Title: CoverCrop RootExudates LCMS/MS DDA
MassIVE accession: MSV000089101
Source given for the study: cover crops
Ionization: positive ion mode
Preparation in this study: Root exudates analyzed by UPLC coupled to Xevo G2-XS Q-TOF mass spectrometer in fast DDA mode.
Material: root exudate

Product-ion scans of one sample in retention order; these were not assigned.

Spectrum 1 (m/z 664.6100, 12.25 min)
strong (>30%): 309.2789 311.2952
medium (5-30%): 310.2805
weak (<5%): 312.3093

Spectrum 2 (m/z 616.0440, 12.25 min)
strong (>30%): 101.0568 105.0702 169.0849 344.1734 413.0098 471.2369 480.3348 491.1024 571.3706 598.2589

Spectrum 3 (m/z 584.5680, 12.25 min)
strong (>30%): 548.6137
medium (5-30%): 57.0704 120.1020 128.9522 401.2568 468.9535 522.4256 544.9999 547.4283 549.6168

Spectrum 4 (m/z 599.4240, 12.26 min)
strong (>30%): 229.0502 262.9444 283.1782 303.2664 364.1035 367.1930 415.2457 417.7890 540.3928 589.3752

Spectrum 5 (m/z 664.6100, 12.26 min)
strong (>30%): 309.2817 311.2964
weak (<5%): 312.3000

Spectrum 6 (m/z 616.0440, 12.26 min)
strong (>30%): 117.0963 185.0831 320.2610 339.1064 390.2476 416.3809 446.3212 495.9915 527.3782 599.3937

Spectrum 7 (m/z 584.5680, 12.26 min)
strong (>30%): 371.2403 548.6125 549.8847
medium (5-30%): 133.0826 195.1292 220.1084 507.0433 545.4090 548.6401 549.6258

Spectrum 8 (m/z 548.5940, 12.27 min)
strong (>30%): 101.0611 265.9713 348.3215 405.3347 431.4072 480.2534 501.3761 507.3496 509.3781 509.4367

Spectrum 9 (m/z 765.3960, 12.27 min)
strong (>30%): 765.3972
medium (5-30%): 210.1504 216.9307 452.0865 585.1061 666.3113 680.1277 705.4096 708.3314 763.6708

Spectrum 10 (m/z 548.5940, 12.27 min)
strong (>30%): 149.1088 261.0603 276.9699 316.9905 320.2523 375.2594 476.1008 491.4277 506.2883 530.4557

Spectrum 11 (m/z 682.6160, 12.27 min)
strong (>30%): 297.2807 297.2961 298.3030 311.2910 311.3092 312.2936
medium (5-30%): 298.2806 451.2906 481.3549 665.6517

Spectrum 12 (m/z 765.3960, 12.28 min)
strong (>30%): 765.4054
weak (<5%): 291.8730 417.9348 434.9842 447.0963 507.2943 560.1052 562.7424 744.4274 751.0471

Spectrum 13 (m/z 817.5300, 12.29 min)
strong (>30%): 817.5347
medium (5-30%): 304.0360 632.0587 794.6528
weak (<5%): 318.0282 463.2833 607.3539 662.3014 691.4512 702.5677

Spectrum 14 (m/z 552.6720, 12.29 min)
strong (>30%): 156.1408 169.0969 311.2295 342.2208 352.2205 423.2482 472.1448 535.1868 535.3657
medium (5-30%): 281.0457

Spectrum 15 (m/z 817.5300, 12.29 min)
strong (>30%): 817.5404
medium (5-30%): 189.0509 194.1191 245.0819 249.0848 284.1837 358.1968 651.3563 669.3599 771.4418

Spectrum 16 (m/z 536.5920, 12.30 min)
strong (>30%): 252.1629 319.2661 339.2918 356.9152 413.7989 413.8166 464.0121 477.3511 495.2761 496.2856

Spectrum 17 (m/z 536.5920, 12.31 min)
strong (>30%): 81.0706 107.0863 137.0202 191.0927 237.1045 249.1564 293.1562 359.1100 459.3104 496.3093

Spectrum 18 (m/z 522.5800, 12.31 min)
strong (>30%): 238.2164 263.0972 403.1603 403.2320 481.3316
medium (5-30%): 249.1512 278.1124 371.2454 482.3505 483.0533

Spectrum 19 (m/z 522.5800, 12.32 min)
strong (>30%): 89.0673 104.1125 481.3362
medium (5-30%): 161.2103 288.8777 379.0215 383.3344 481.2801 482.3233 495.2387

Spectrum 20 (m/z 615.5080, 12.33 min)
strong (>30%): 203.0673 324.3047 331.2143 383.1897 387.1487 409.2703 556.4868 557.3717 604.4462 606.1378

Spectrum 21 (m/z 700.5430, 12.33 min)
strong (>30%): 133.0848 177.1162 221.1410 266.1702 373.1002 473.8805 661.4130
medium (5-30%): 221.1304 221.1593 567.4066

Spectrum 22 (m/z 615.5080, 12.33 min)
strong (>30%): 615.4988
medium (5-30%): 133.0902 229.0080 264.1139 303.1655 322.9641 388.8567 397.0390 401.2165 569.3076

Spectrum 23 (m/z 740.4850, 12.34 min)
strong (>30%): 159.1450 164.1222 172.9617 223.1369 309.1924 379.9649 387.1977 436.0713 449.3185 560.4222

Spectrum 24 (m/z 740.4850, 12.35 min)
strong (>30%): 740.4928
weak (<5%): 171.1212 200.1359 259.1706 268.1746 306.2024 312.1963 614.4191 662.2015 706.9639

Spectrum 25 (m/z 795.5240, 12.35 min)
strong (>30%): 795.5333
medium (5-30%): 338.1632 461.3729 530.8874 541.3284 709.3055 778.2723

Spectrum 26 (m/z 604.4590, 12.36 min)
strong (>30%): 98.9251 241.2491 254.8264 324.2965 347.2160 522.9699 531.3991 537.3509 581.7086 587.4849

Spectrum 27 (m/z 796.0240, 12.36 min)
strong (>30%): 796.0251
medium (5-30%): 414.0267 511.1526 541.7834 670.0557 713.4222 745.4828 769.4998
weak (<5%): 103.0388 378.8734

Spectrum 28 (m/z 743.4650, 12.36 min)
strong (>30%): 146.9864 198.9926 205.0809 392.2706 424.2070 632.1843 663.4759 686.7829 721.4689 725.5073

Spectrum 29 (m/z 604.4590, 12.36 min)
strong (>30%): 239.2052 276.2458 353.1777 441.2675 447.1566 604.4547
medium (5-30%): 266.0348 417.9577 422.7220 547.0964

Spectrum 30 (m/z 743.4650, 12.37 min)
strong (>30%): 107.0496 264.8830 501.2697 583.7205 643.4301 675.8107 715.4418 715.4677 730.6060 743.4633
